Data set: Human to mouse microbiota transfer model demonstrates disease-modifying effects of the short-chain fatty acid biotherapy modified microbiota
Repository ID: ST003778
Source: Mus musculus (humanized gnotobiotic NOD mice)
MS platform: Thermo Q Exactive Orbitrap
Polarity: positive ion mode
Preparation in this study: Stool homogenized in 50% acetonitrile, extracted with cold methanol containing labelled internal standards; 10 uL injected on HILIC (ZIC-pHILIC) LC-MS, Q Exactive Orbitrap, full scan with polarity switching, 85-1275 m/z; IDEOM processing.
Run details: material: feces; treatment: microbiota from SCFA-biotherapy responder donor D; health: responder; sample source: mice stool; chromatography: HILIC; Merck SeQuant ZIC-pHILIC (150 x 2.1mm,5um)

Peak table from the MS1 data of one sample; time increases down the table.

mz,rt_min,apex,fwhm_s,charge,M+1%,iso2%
228.107,9.65,9.8e5,22,-,-,-
319.149,9.67,2.4e6,25,-,-,-
266.114,9.67,1.3e6,18,-,-,-
100.039,9.67,1.3e6,15,-,-,-
128.954,9.67,1.1e6,25,-,-,-
382.196,9.67,9.6e5,16,-,-,-
247.108,9.68,2.8e6,17,-,-,-
142.064,9.68,1.1e6,16,-,-,-
238.083,9.70,2.8e6,17,-,-,-
168.015,9.70,2.0e6,11,-,-,-
191.111,9.70,1.2e6,48,-,-,-
360.213,9.71,3.5e6,19,1,26,21
258.133,9.71,2.8e6,19,-,-,-
134.081,9.71,1.3e6,18,-,-,-
202.072,9.71,1.2e6,45,-,-,-
217.072,9.71,1.1e6,34,-,-,-
212.104,9.71,1.1e6,31,-,-,-
239.114,9.73,3.6e6,16,-,-,-
138.055,9.73,1.5e6,16,-,-,-
423.225,9.73,1.2e6,25,-,-,-
451.143,9.73,1.1e6,11,-,-,-
203.103,9.74,1.9e6,17,-,-,-
259.080,9.74,1.8e6,22,-,-,-
210.113,9.74,1.7e6,18,-,-,-
234.044,9.74,1.7e6,20,-,-,-
236.103,9.74,1.1e6,80,-,-,-
460.314,9.74,9.7e5,36,-,-,-
143.082,9.76,4.2e6,16,-,-,-
344.183,9.76,1.5e6,81,-,-,-
349.161,9.76,1.1e6,14,-,-,-
372.160,9.76,9.9e5,7,-,-,-
243.098,9.76,9.7e5,42,-,-,-
324.129,9.77,3.2e6,21,-,-,-
341.132,9.77,1.0e6,40,-,-,-
254.124,9.79,3.6e6,20,-,-,-
329.085,9.79,2.0e6,17,-,-,-
277.126,9.79,1.2e6,15,-,-,-
260.067,9.80,4.1e6,15,-,-,-
586.177,9.80,3.2e6,82,-,-,-
214.119,9.80,1.6e6,46,-,-,-
483.248,9.80,1.2e6,35,-,-,-
196.109,9.80,1.1e6,13,-,-,-
454.240,9.80,1.0e6,5,-,-,-
166.074,9.82,3.6e6,5,-,-,-
379.296,9.82,2.8e6,94,-,-,-
288.156,9.82,2.0e6,21,-,-,-
276.144,9.82,1.2e6,16,-,-,-
535.275,9.82,1.0e6,17,-,-,-
113.035,9.83,3.0e6,15,-,-,-
222.079,9.83,2.4e6,21,-,-,-
311.161,9.83,2.2e6,22,-,-,-
154.098,9.83,2.2e6,18,-,-,-
402.176,9.83,2.2e6,11,-,-,-
476.213,9.83,1.3e6,22,-,-,-
383.181,9.83,1.2e6,23,-,-,-
237.098,9.83,1.0e6,15,-,-,-
166.067,9.85,2.8e6,14,-,-,-
148.061,9.85,1.1e6,13,-,-,-
166.098,9.87,3.3e6,5,-,-,-
286.128,9.87,2.0e6,31,-,-,-
245.077,9.87,1.9e6,16,-,-,-
360.189,9.87,1.5e6,46,-,-,-
166.032,9.87,1.3e6,13,-,-,-
228.134,9.87,1.1e6,56,-,-,-
587.181,9.87,9.9e5,32,-,-,-
392.182,9.88,5.0e6,16,-,-,-
164.075,9.88,5.0e6,16,-,-,-
118.065,9.88,4.0e6,13,-,-,-
305.171,9.88,2.4e6,27,-,-,-
154.087,9.88,2.3e6,12,-,-,-
246.098,9.88,1.9e6,66,-,-,-
430.303,9.88,1.8e6,14,-,-,-
472.181,9.88,1.5e6,10,-,-,-
357.165,9.88,1.2e6,18,-,-,-
275.101,9.88,1.2e6,25,-,-,-
314.173,9.90,1.4e6,17,-,-,-
107.049,9.90,1.4e6,19,-,-,-
354.166,9.90,1.2e6,44,-,-,-
161.093,9.90,1.1e6,17,-,-,-
355.162,9.90,1.0e6,8,-,-,-
149.060,9.91,4.1e6,15,-,-,-
129.105,9.91,3.7e6,15,-,-,-
444.184,9.91,1.2e6,18,-,-,-
384.178,9.91,1.2e6,7,-,-,-
435.188,9.91,1.2e6,19,-,-,-
838.391,9.91,1.1e6,15,-,-,-
131.049,9.93,4.3e6,14,-,-,-
167.038,9.93,3.6e6,33,-,-,-
188.069,9.93,1.7e6,10,-,-,-
190.087,9.93,1.0e6,14,-,-,-
263.103,9.93,9.6e5,43,-,-,-
256.139,9.94,3.1e6,23,-,-,-
167.084,9.94,2.8e6,15,-,-,-
331.166,9.94,2.2e6,13,-,-,-
210.051,9.94,1.9e6,14,-,-,-
439.256,9.94,9.9e5,18,-,-,-
292.091,9.94,9.7e5,34,-,-,-
166.059,9.96,3.9e6,15,-,-,-
598.214,9.96,2.5e6,11,1,33,-
237.160,9.96,2.3e6,26,-,-,-
120.095,9.96,1.6e6,11,-,-,-
126.066,9.96,1.6e6,14,-,-,-
408.201,9.96,1.5e6,15,-,-,-
120.066,9.96,1.3e6,11,-,-,-
91.054,9.96,1.2e6,15,-,-,-
414.188,9.96,1.1e6,15,-,-,-
554.203,9.97,2.0e6,12,-,-,-
166.063,9.97,2.0e6,15,-,-,-
206.066,9.97,1.8e6,12,-,-,-
451.166,9.97,1.8e6,20,-,-,-
358.162,9.97,1.7e6,35,-,-,-
183.077,9.97,1.4e6,39,-,-,-
166.145,9.97,1.3e6,10,-,-,-
393.185,9.97,1.2e6,15,-,-,-
401.204,9.97,1.2e6,35,-,-,-
417.245,9.97,1.1e6,23,-,-,-
488.273,9.99,1.3e6,21,-,-,-
209.128,9.99,1.3e6,16,-,-,-
195.124,9.99,1.2e6,33,-,-,-
201.096,9.99,1.0e6,15,-,-,-
217.119,10.00,4.3e6,29,-,-,-
389.240,10.00,2.9e6,36,-,-,-
172.097,10.00,2.4e6,34,-,-,-
175.123,10.00,2.2e6,13,-,-,-
389.124,10.00,1.7e6,15,-,-,-
542.343,10.00,1.6e6,35,-,-,-
229.145,10.00,1.6e6,6,-,-,-
168.033,10.00,1.5e6,11,-,-,-
339.155,10.00,1.5e6,30,-,-,-
309.182,10.00,1.3e6,18,-,-,-
280.104,10.00,1.3e6,28,-,-,-
239.053,10.00,1.1e6,10,-,-,-
421.307,10.00,1.0e6,16,-,-,-
129.055,10.00,1.0e6,13,-,-,-
268.140,10.02,3.7e6,12,-,-,-
277.116,10.02,3.2e6,18,-,-,-
319.138,10.02,2.2e6,6,-,-,-
208.083,10.02,1.9e6,14,-,-,-
190.098,10.02,1.8e6,13,-,-,-
407.153,10.02,1.8e6,12,-,-,-
211.134,10.02,1.3e6,11,-,-,-
382.170,10.02,9.7e5,24,-,-,-
303.168,10.03,1.9e6,15,-,-,-
266.125,10.03,1.2e6,16,-,-,-
209.012,10.05,4.2e6,15,-,-,-
455.117,10.05,3.4e6,18,1,24,-
257.150,10.05,1.3e6,17,-,-,-
452.166,10.05,1.3e6,15,-,-,-
247.154,10.05,1.3e6,11,-,-,-
252.976,10.05,1.2e6,9,-,-,-
406.179,10.05,1.2e6,39,-,-,-
269.137,10.05,9.8e5,12,-,-,-
249.108,10.06,3.7e6,30,-,-,-
385.343,10.06,1.0e6,34,-,-,-
406.150,10.08,4.3e6,15,-,-,-
302.123,10.08,2.2e6,11,-,-,-
426.224,10.08,2.0e6,25,-,-,-
230.994,10.08,1.7e6,13,-,-,-
199.108,10.08,1.5e6,17,-,-,-
451.256,10.08,1.4e6,6,-,-,-
239.140,10.08,1.3e6,15,-,-,-
186.113,10.09,2.2e6,15,-,-,-
410.194,10.09,1.3e6,24,-,-,-
541.340,10.11,3.6e6,43,-,-,-
383.327,10.11,1.3e6,40,-,-,-
355.161,10.11,1.3e6,7,-,-,-
294.156,10.12,4.5e6,77,-,-,-
224.115,10.12,3.0e6,18,-,-,-
137.027,10.12,1.9e6,12,-,-,-
485.252,10.12,1.9e6,15,1,49,-
304.165,10.12,1.8e6,18,-,-,-
380.145,10.12,1.1e6,20,-,-,-
200.129,10.12,1.0e6,15,-,-,-
497.135,10.14,3.3e6,21,-,-,-
281.112,10.14,2.6e6,20,-,-,-
255.109,10.14,1.5e6,43,-,-,-
282.098,10.14,1.3e6,19,-,-,-
268.081,10.14,9.8e5,35,-,-,-
519.117,10.14,9.7e5,15,-,-,-
195.088,10.15,2.4e6,15,-,-,-
334.093,10.15,2.3e6,15,-,-,-
184.097,10.15,1.8e6,18,-,-,-
276.108,10.15,1.5e6,59,-,-,-
423.261,10.15,1.2e6,17,-,-,-
204.124,10.17,3.1e6,8,-,-,-
329.147,10.17,2.5e6,20,-,-,-
260.134,10.17,1.2e6,15,-,-,-
159.028,10.18,3.8e6,15,-,-,-
207.080,10.18,3.0e6,26,-,-,-
337.140,10.18,1.8e6,17,-,-,-
138.043,10.18,1.2e6,14,-,-,-
380.299,10.18,1.0e6,88,-,-,-
458.193,10.18,9.9e5,10,-,-,-
226.108,10.20,4.4e6,52,-,-,-
362.108,10.20,2.2e6,14,-,-,-
414.202,10.20,1.1e6,13,-,-,-
556.167,10.20,1.0e6,21,-,-,-
208.097,10.20,9.6e5,13,-,-,-
243.087,10.21,1.8e6,22,-,-,-
405.228,10.21,1.3e6,19,-,-,-
